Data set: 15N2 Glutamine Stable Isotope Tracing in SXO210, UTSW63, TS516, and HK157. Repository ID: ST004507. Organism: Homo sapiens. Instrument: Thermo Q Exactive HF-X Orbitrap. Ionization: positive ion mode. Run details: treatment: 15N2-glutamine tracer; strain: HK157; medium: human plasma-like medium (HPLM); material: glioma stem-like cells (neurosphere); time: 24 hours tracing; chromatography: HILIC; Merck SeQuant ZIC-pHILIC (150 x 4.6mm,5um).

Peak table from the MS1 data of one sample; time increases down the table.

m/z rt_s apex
588.905 653 2.8e4
107.085 653 2.5e4
301.042 653 2.5e4
518.899 653 2.3e4
372.100 654 3.6e4
214.983 654 3.4e4
204.098 654 2.5e4
262.864 654 2.4e4
628.382 654 2.2e4
143.106 654 2.1e4
339.037 656 2.5e4
127.086 656 2.5e4
209.013 656 2.4e4
115.094 657 6.6e4
162.899 657 5.7e4
200.893 657 3.8e4
572.902 657 2.7e4
556.853 657 2.4e4
432.085 657 2.4e4
375.008 658 5.0e4
527.955 658 3.8e4
483.991 659 2.8e5
527.941 659 3.0e4
316.949 659 2.6e4
78.956 660 3.1e5
236.998 660 1.3e5
505.973 660 8.3e4
505.960 660 6.4e4
199.999 660 5.3e4
258.979 660 4.2e4
260.906 660 3.8e4
215.016 660 3.8e4
118.089 660 3.0e4
150.027 660 2.5e4
252.972 661 8.6e4
122.078 661 4.9e4
114.893 661 2.8e4
149.045 661 2.5e4
521.946 661 2.4e4
252.048 663 3.4e4
131.121 663 3.3e4
365.206 663 2.5e4
303.902 663 2.5e4
118.065 663 2.4e4
141.113 664 1.9e5
274.953 664 4.1e4
234.917 664 2.7e4
157.097 664 2.4e4
321.913 664 2.2e4
337.887 664 2.1e4
156.980 665 5.0e4
85.051 665 2.4e4
239.106 665 2.1e4
156.990 665 2.1e4
220.925 666 3.2e4
202.886 666 2.3e4
195.123 667 3.6e4
360.864 667 2.9e4
196.878 667 2.8e4
424.101 670 9.5e4
146.925 670 4.6e4
118.089 670 3.5e4
286.849 670 3.2e4
159.113 670 2.4e4
122.107 671 5.3e4
302.822 672 3.4e4
306.092 672 3.4e4
446.083 672 3.4e4
296.824 672 2.9e4
283.849 672 2.6e4
284.848 672 2.4e4
141.066 672 2.1e4
122.083 673 7.1e4
328.075 673 3.5e4
280.850 673 2.5e4
344.048 673 2.3e4
89.072 673 2.3e4
122.084 674 9.0e4
90.074 674 4.9e4
268.132 674 2.9e4
164.128 674 2.3e4
203.150 675 1.7e5
372.071 675 3.2e4
167.110 678 2.4e4
303.902 678 2.2e4
200.968 678 2.2e4
78.956 679 3.0e5
434.867 679 2.3e4
239.138 679 2.2e4
90.074 680 4.0e4
96.928 680 3.0e4
194.997 680 2.4e4
304.899 681 7.8e4
132.077 683 1.8e5
270.021 683 2.5e4
239.113 683 2.5e4
396.842 683 2.3e4
162.112 683 2.2e4
399.144 686 2.2e4
122.087 687 3.2e4
298.186 688 9.5e4
218.149 688 7.4e4
526.812 688 2.9e4
334.911 688 2.4e4
567.947 688 2.3e4
90.074 690 3.6e4
97.065 690 2.7e4
299.061 690 2.3e4
523.996 691 3.5e5
189.159 691 2.1e5
153.063 691 5.1e4
563.976 691 3.6e4
230.916 691 2.3e4
158.165 691 2.3e4
234.917 691 2.3e4
545.979 692 7.7e4
567.961 692 3.7e4
561.952 692 3.1e4
268.132 692 2.5e4
412.888 692 2.4e4
124.059 692 2.1e4
369.249 693 8.1e4
185.128 693 4.7e4
76.076 693 4.0e4
545.966 693 3.9e4
419.314 693 3.0e4
114.893 693 2.7e4
146.980 693 2.3e4
236.899 693 2.2e4
586.992 694 2.5e4
404.176 694 2.1e4
122.057 695 5.8e4
184.920 695 5.1e4
646.986 695 2.9e4
178.035 695 2.3e4
179.128 697 4.0e4
315.079 698 8.7e4
640.978 698 5.6e4
426.990 698 4.4e4
618.996 698 4.4e4
219.026 698 3.0e4
388.226 698 2.8e4
122.074 698 2.5e4
234.910 698 2.4e4
352.971 698 2.3e4
405.008 699 3.1e5
603.021 699 1.3e5
97.028 699 8.2e4
625.003 699 7.5e4
598.066 699 4.6e4
357.249 699 3.6e4
262.111 699 3.5e4
204.098 700 2.4e4
157.097 700 2.1e4
141.066 701 2.1e4
121.101 701 2.1e4
341.003 702 5.2e4
662.959 702 3.3e4
224.908 702 3.0e4
250.037 702 2.6e4
362.984 702 2.3e4
160.901 704 3.8e5
224.826 704 5.6e4
97.076 704 4.2e4
97.065 704 2.2e4
296.102 704 2.1e4
239.105 705 4.4e4
107.085 705 2.8e4
316.954 705 2.6e4
118.065 705 2.6e4
170.128 706 2.8e5
134.100 706 7.5e4
162.112 706 3.7e4
116.094 706 2.2e4
130.050 707 3.8e5
136.062 707 2.1e5
114.066 707 1.5e5
104.992 707 1.2e5
148.060 707 1.1e5
82.945 707 6.5e4
114.893 707 2.8e4
184.073 707 2.5e4
80.954 707 2.4e4
177.087 707 2.2e4
150.112 708 3.0e5
115.086 709 3.7e5
164.930 709 4.0e4
213.159 709 3.7e4
72.081 711 3.8e4
177.061 711 2.9e4
239.148 711 2.5e4
138.066 711 2.5e4
241.091 711 2.5e4
234.910 711 2.2e4
90.068 711 2.2e4
315.066 712 2.6e4
234.917 712 2.2e4
400.887 713 2.5e4
270.021 713 2.4e4
89.079 713 2.3e4
200.968 713 2.3e4
133.126 713 2.2e4
90.074 714 4.2e4
122.096 714 3.7e4
355.011 714 3.3e4
196.878 714 2.4e4
156.113 714 2.3e4
316.954 715 2.8e4
432.085 715 2.8e4
178.986 715 2.6e4
352.936 715 2.3e4
335.014 715 2.2e4
122.083 717 1.1e5
299.061 717 3.0e4
668.815 717 2.5e4
158.165 717 2.5e4
150.027 718 2.6e4
118.065 718 2.3e4
802.755 718 2.2e4
147.076 719 1.2e5
115.050 719 2.8e4
706.768 719 2.7e4
341.017 720 3.6e4
202.886 720 2.6e4
434.867 720 2.4e4
412.887 721 2.5e4
85.051 721 2.1e4
122.106 722 7.0e4
276.195 722 2.6e4
141.066 722 2.5e4
129.102 722 2.3e4
171.138 722 2.3e4
172.116 722 2.3e4
281.051 722 2.2e4
383.217 724 2.9e4
240.884 725 2.8e4
89.073 725 2.3e4
256.858 726 3.3e4
216.836 726 2.8e4
206.066 726 2.6e4
512.784 727 2.4e4
404.176 727 2.2e4
184.889 728 3.4e4
193.133 728 2.9e4
448.835 728 2.3e4
542.814 729 2.4e4
162.907 731 6.9e4
148.060 731 4.6e4
97.065 731 3.0e4
472.791 731 2.8e4
456.817 731 2.8e4
89.087 731 2.3e4
209.013 731 2.3e4
147.076 732 1.1e5
178.881 732 4.8e4
372.071 732 2.9e4
122.074 732 2.7e4
149.045 732 2.7e4
379.874 732 2.3e4
240.094 733 2.9e4
151.096 733 2.7e4
112.075 733 2.6e4
356.068 733 2.4e4
134.081 734 2.1e4
95.085 736 7.1e4
200.862 736 6.0e4
134.117 736 2.6e4
690.795 738 2.7e4
168.946 739 3.2e4
281.037 739 2.7e4
153.091 739 2.6e4
210.121 739 2.2e4
236.998 739 2.1e4
122.078 740 5.0e4
90.074 740 4.6e4
122.057 740 4.1e4
552.833 740 2.5e4
115.050 740 2.3e4
224.825 741 5.5e4
115.094 741 2.9e4
160.060 741 2.5e4
315.067 741 2.5e4
89.079 741 2.3e4
162.034 742 3.3e5
149.059 742 2.2e4
118.064 743 2.5e4
386.153 743 2.4e4
137.071 743 2.1e4
274.943 745 2.3e4
80.954 746 3.0e4
245.071 746 2.1e4
278.902 747 4.3e4
432.887 747 2.4e4
336.944 747 2.3e4
122.106 748 6.8e4
169.133 748 3.3e4
412.888 748 2.5e4
127.050 748 2.3e4
234.910 748 2.2e4
118.110 749 2.4e4
178.035 749 2.4e4
276.195 749 2.2e4
179.990 750 3.5e4
171.132 750 2.7e4
512.842 750 2.4e4
393.908 750 2.2e4
394.875 752 3.4e4
89.086 752 2.4e4
151.116 752 2.2e4
186.081 752 2.1e4
139.061 753 6.9e4
224.824 753 5.4e4
204.098 753 2.2e4
150.027 753 2.2e4
149.045 754 3.4e4
299.943 754 3.3e4
224.063 755 2.9e4
206.066 755 2.7e4
245.071 755 2.7e4
200.863 755 2.5e4
122.078 756 4.1e4
558.788 756 3.1e4
398.850 756 2.7e4
352.936 756 2.5e4
476.796 756 2.1e4
376.899 757 3.7e4
706.769 757 3.2e4
370.121 757 2.4e4
222.087 757 2.3e4
545.997 757 2.2e4
510.838 759 2.7e4
178.035 759 2.1e4
193.002 760 5.3e4
122.084 761 8.9e4
202.068 761 3.4e4
269.099 761 3.2e4
262.977 761 2.8e4
96.928 761 2.5e4
136.061 762 1.6e5
122.077 762 2.8e4
394.946 762 2.7e4
158.081 762 2.1e4
162.034 763 3.8e5
314.146 763 3.1e4
404.176 763 2.5e4
190.071 764 4.1e4
403.179 764 3.4e4
160.097 764 2.9e4
142.086 764 2.1e4
396.915 766 2.3e4
246.181 767 1.2e5
122.106 767 7.6e4
419.970 767 5.5e4
158.154 767 5.1e4
421.172 767 4.9e4
180.086 767 4.3e4
316.954 767 3.2e4
194.997 767 3.0e4
239.105 767 2.3e4
85.076 767 2.1e4
304.066 768 2.6e5
248.035 768 9.8e4
501.959 768 5.1e4
441.951 768 4.0e4
442.022 768 3.9e4
112.075 768 3.7e4
383.217 768 3.5e4
110.060 768 3.3e4
293.097 768 3.2e4
539.916 768 2.9e4
300.941 768 2.2e4
318.934 768 2.1e4
382.014 769 3.1e5
194.045 769 1.8e5
388.022 769 1.6e5
403.995 769 1.5e5
315.079 769 1.1e5
258.060 769 7.3e4
285.069 769 7.3e4
406.055 769 6.9e4
286.055 769 6.9e4
496.867 769 6.2e4
581.973 769 6.0e4
485.986 769 4.6e4
701.921 769 3.7e4
687.109 769 3.7e4
507.968 769 3.6e4
240.050 769 3.6e4
98.060 769 3.5e4
477.872 769 3.4e4
296.102 769 3.2e4
142.122 769 3.0e4
555.145 769 2.6e4
401.002 769 2.5e4
193.133 769 2.3e4
146.165 769 2.1e4
170.128 770 3.1e5
212.055 770 1.3e5
276.071 770 1.3e5
213.098 770 1.2e5
